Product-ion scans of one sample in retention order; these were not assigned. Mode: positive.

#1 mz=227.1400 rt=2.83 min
86.0823 ... 74% | 87.0837 ... 7% | 113.0160 ... 3% | 114.0710 ... 14% | 115.0773 ... 4% | 154.1375 ... 26% | 181.0698 ... 6% | 182.1262 ... 22% | 183.0591 ... 7% | 183.1292 ... 4% | 199.1475 ... 20% | 227.1398 ... 100%

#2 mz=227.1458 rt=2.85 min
86.0838 ... 44% | 98.0837 ... 5% | 114.0747 ... 11% | 115.0785 ... 3% | 126.0739 ... 3% | 138.1027 ... 2% | 154.1060 ... 5% | 154.1397 ... 15% | 155.1503 ... 2% | 181.1461 ... 2% | 182.1296 ... 21% | 183.0628 ... 3% | 183.1335 ... 3% | 198.1002 ... 2% | 199.1547 ... 19% | 200.1573 ... 4% | 202.0608 ... 2% | 227.1457 ... 100%

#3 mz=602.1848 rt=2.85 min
86.0849 ... 15% | 116.0548 ... 59% | 120.0648 ... 40% | 144.0798 ... 19% | 160.0282 ... 20% | 167.0582 ... 23% | 217.1049 ... 97% | 218.1079 ... 15% | 229.1230 ... 27% | 245.0963 ... 65% | 263.1031 ... 18% | 340.0884 ... 74% | 341.0894 ... 17% | 360.1452 ... 100% | 361.1442 ... 25% | 459.1443 ... 59% | 460.1504 ... 14% | 487.1367 ... 39%

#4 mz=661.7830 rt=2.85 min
86.0840 ... 21% | 116.0575 ... 9% | 120.0647 ... 12% | 183.1251 ... 9% | 192.0878 ... 9% | 197.1034 ... 13% | 199.0798 ... 10% | 217.1038 ... 14% | 229.1236 ... 23% | 230.0822 ... 15% | 244.0953 ... 17% | 245.0813 ... 100% | 246.0859 ... 10% | 298.1370 ... 17% | 326.1666 ... 11% | 397.1975 ... 13% | 496.2468 ... 17% | 583.2444 ... 17%

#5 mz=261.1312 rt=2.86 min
86.0870 ... 15% | 103.0417 ... 6% | 113.0207 ... 4% | 114.0781 ... 6% | 120.0674 ... 100% | 121.0691 ... 7% | 188.1216 ... 15% | 216.1139 ... 9% | 233.1389 ... 18% | 261.1299 ... 55%

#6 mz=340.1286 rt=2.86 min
107.0373 ... 8% | 116.0585 ... 5% | 136.0480 ... 4% | 151.0336 ... 3% | 168.0349 ... 16% | 190.0790 ... 5% | 194.0986 ... 3% | 212.0938 ... 10% | 213.0974 ... 3% | 219.0752 ... 7% | 233.0907 ... 8% | 234.0978 ... 73% | 235.1013 ... 8% | 340.1288 ... 100%

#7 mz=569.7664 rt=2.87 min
86.0875 ... 51% | 120.0678 ... 51% | 171.1275 ... 27% | 185.1447 ... 29% | 197.1078 ... 22% | 199.0840 ... 26% | 199.1231 ... 22% | 211.1234 ... 24% | 213.1374 ... 24% | 217.1092 ... 38% | 227.0771 ... 34% | 229.1277 ... 53% | 230.0866 ... 27% | 245.0905 ... 100% | 342.1476 ... 29% | 358.1602 ... 42% | 360.1497 ... 54% | 455.2114 ... 24%

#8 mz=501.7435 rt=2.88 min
86.0887 ... 50% | 120.0701 ... 18% | 127.0754 ... 19% | 136.0630 ... 62% | 155.0691 ... 20% | 183.1335 ... 9% | 185.1488 ... 58% | 213.1426 ... 44% | 217.1146 ... 26% | 229.1353 ... 100% | 230.1393 ... 12% | 245.1073 ... 20% | 286.1520 ... 21% | 376.1933 ... 9% | 383.1975 ... 60% | 384.2004 ... 12% | 399.1682 ... 26% | 400.1673 ... 8%

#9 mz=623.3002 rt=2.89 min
156.0919 ... 7% | 167.0705 ... 4% | 212.0901 ... 23% | 229.1404 ... 100% | 230.1429 ... 11% | 281.1327 ... 21% | 309.1260 ... 13% | 395.1676 ... 15% | 440.2233 ... 11% | 606.2769 ... 19% | 607.2798 ... 7%

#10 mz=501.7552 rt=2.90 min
86.0902 ... 25% | 87.0940 ... 7% | 116.0628 ... 10% | 120.0721 ... 23% | 127.0792 ... 7% | 136.0681 ... 33% | 155.0706 ... 14% | 185.1530 ... 38% | 213.1470 ... 29% | 217.1188 ... 18% | 229.1413 ... 100% | 230.1441 ... 10% | 245.1145 ... 11% | 286.1599 ... 11% | 360.1697 ... 8% | 383.2039 ... 26% | 399.1721 ... 10% | 473.2534 ... 7%

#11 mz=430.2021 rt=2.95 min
86.0966 ... 8% | 126.0553 ... 6% | 130.0676 ... 6% | 132.0861 ... 5% | 146.0649 ... 5% | 174.0601 ... 37% | 180.1025 ... 9% | 202.0556 ... 6% | 228.0993 ... 6% | 229.1553 ... 100% | 230.1603 ... 16% | 298.1750 ... 5% | 299.1105 ... 25% | 299.1792 ... 5% | 327.1758 ... 13% | 382.1974 ... 5% | 402.2104 ... 7% | 430.2019 ... 11%

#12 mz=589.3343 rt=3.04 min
151.0508 ... 25% | 152.0323 ... 7% | 152.0496 ... 5% | 163.0508 ... 12% | 184.0762 ... 40% | 219.1132 ... 18% | 229.1539 ... 25% | 236.1398 ... 29% | 237.1288 ... 4% | 245.1131 ... 7% | 264.1337 ... 25% | 265.1389 ... 6% | 319.1426 ... 13% | 326.2076 ... 100% | 327.2100 ... 12% | 347.1411 ... 10%

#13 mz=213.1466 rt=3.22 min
84.0804 ... 2% | 86.0956 ... 3% | 87.1010 ... 2% | 93.0783 ... 2% | 102.0908 ... 2% | 125.9889 ... 3% | 137.1345 ... 3% | 146.0667 ... 2% | 154.0700 ... 2% | 155.0822 ... 2% | 162.0067 ... 2% | 172.0711 ... 2% | 179.1490 ... 2% | 184.1517 ... 2% | 185.0703 ... 2% | 195.1182 ... 2% | 199.0683 ... 2% | 213.1461 ... 100%

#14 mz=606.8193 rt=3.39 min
136.0766 ... 57% | 154.1214 ... 5% | 155.0811 ... 10% | 183.1490 ... 8% | 213.0878 ... 7% | 217.1347 ... 10% | 230.1143 ... 100% | 231.1169 ... 12% | 245.1295 ... 9% | 337.2256 ... 17% | 344.1812 ... 17% | 365.2185 ... 24% | 366.2233 ... 5% | 399.2075 ... 6% | 472.2444 ... 10% | 581.3456 ... 6% | 583.3156 ... 8% | 594.3237 ... 11%

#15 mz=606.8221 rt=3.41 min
120.0819 ... 25% | 136.0764 ... 69% | 137.0802 ... 8% | 155.0844 ... 21% | 183.1515 ... 10% | 213.0867 ... 11% | 217.1332 ... 11% | 221.1336 ... 9% | 223.1437 ... 15% | 227.1002 ... 8% | 230.1157 ... 100% | 231.1168 ... 13% | 265.1547 ... 13% | 337.2270 ... 36% | 344.1926 ... 10% | 365.2176 ... 19% | 583.3306 ... 10% | 594.3307 ... 10%

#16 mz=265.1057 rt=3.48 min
84.0802 ... 8% | 120.0794 ... 7% | 140.0349 ... 6% | 156.0695 ... 7% | 166.0887 ... 7% | 167.0787 ... 7% | 169.1141 ... 7% | 180.1621 ... 7% | 190.9973 ... 5% | 219.1265 ... 7% | 220.1180 ... 7% | 223.0651 ... 8% | 249.1504 ... 5% | 251.0229 ... 7% | 251.1304 ... 10% | 255.1081 ... 6% | 263.1462 ... 6% | 265.1069 ... 100%

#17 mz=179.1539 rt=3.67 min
85.0686 ... 10% | 96.9351 ... 10% | 119.0469 ... 13% | 121.0726 ... 24% | 122.0820 ... 18% | 123.0913 ... 24% | 125.0734 ... 9% | 129.1045 ... 13% | 136.0508 ... 10% | 145.0565 ... 9% | 153.1422 ... 11% | 154.0735 ... 17% | 162.0771 ... 8% | 163.0741 ... 7% | 167.0327 ... 11% | 170.0345 ... 7% | 177.0757 ... 19% | 179.1517 ... 100%

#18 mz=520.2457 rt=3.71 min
86.0950 ... 7% | 116.0729 ... 5% | 136.0725 ... 10% | 222.1686 ... 5% | 244.1332 ... 4% | 248.1793 ... 3% | 325.1138 ... 4% | 350.1260 ... 4% | 414.6928 ... 4% | 421.1444 ... 4% | 451.4951 ... 5% | 463.7008 ... 37% | 464.1548 ... 4% | 464.2077 ... 27% | 464.7085 ... 12% | 508.2393 ... 4% | 517.2513 ... 4% | 520.2451 ... 100%

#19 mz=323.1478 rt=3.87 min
86.0970 ... 8% | 105.0339 ... 10% | 138.0553 ... 7% | 141.0569 ... 9% | 154.0862 ... 7% | 161.0604 ... 6% | 162.1320 ... 11% | 198.0934 ... 8% | 201.0646 ... 7% | 210.0459 ... 6% | 214.0124 ... 6% | 244.1263 ... 12% | 277.0756 ... 8% | 277.1209 ... 10% | 285.0507 ... 8% | 317.0993 ... 13% | 321.2032 ... 8% | 323.1455 ... 100%

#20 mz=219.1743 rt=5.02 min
119.0863 ... 9% | 120.0814 ... 6% | 128.9846 ... 12% | 135.1539 ... 8% | 136.9326 ... 10% | 146.0770 ... 13% | 147.0826 ... 6% | 147.9900 ... 7% | 159.1063 ... 4% | 174.0983 ... 8% | 176.9888 ... 9% | 177.1003 ... 9% | 203.1401 ... 8% | 206.0988 ... 9% | 219.1725 ... 100%

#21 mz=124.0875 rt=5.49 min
85.0386 ... 11% | 106.0260 ... 8% | 106.0704 ... 28% | 115.9652 ... 5% | 124.0885 ... 100%

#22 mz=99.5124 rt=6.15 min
88.0015 ... 24% | 89.0007 ... 11% | 97.0103 ... 100%

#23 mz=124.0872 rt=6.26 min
102.9459 ... 6% | 104.0623 ... 4% | 105.0673 ... 5% | 106.0726 ... 16% | 116.9720 ... 10% | 124.0886 ... 100%

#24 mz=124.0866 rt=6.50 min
106.0688 ... 10% | 124.0869 ... 100%

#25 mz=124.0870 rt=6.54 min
84.9636 ... 25% | 101.9491 ... 6% | 105.0436 ... 5% | 105.0713 ... 6% | 106.0772 ... 21% | 107.0618 ... 13% | 115.9673 ... 7% | 124.0887 ... 100%

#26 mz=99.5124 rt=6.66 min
88.0051 ... 51% | 97.0124 ... 100% | 97.5117 ... 10% | 98.0089 ... 13%

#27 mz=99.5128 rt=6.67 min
88.0031 ... 27% | 97.0105 ... 100% | 98.0074 ... 18%

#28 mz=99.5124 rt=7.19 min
88.0027 ... 17% | 90.5089 ... 15% | 97.0089 ... 100% | 98.0098 ... 35%

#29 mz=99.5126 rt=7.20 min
78.9852 ... 10% | 88.0050 ... 52% | 97.0097 ... 100% | 97.0491 ... 13% | 98.0049 ... 11%

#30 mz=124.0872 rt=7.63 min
106.0771 ... 5% | 124.0876 ... 100%

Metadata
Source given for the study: Escherichia coli
Mass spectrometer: maXis 4G
Preparation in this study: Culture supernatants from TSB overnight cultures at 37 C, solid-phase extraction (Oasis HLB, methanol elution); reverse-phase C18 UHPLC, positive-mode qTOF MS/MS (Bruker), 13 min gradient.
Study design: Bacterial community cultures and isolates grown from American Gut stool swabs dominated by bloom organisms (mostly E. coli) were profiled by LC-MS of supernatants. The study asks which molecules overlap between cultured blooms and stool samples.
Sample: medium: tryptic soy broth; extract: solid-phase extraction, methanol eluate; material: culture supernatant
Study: AMG Bloom Attack
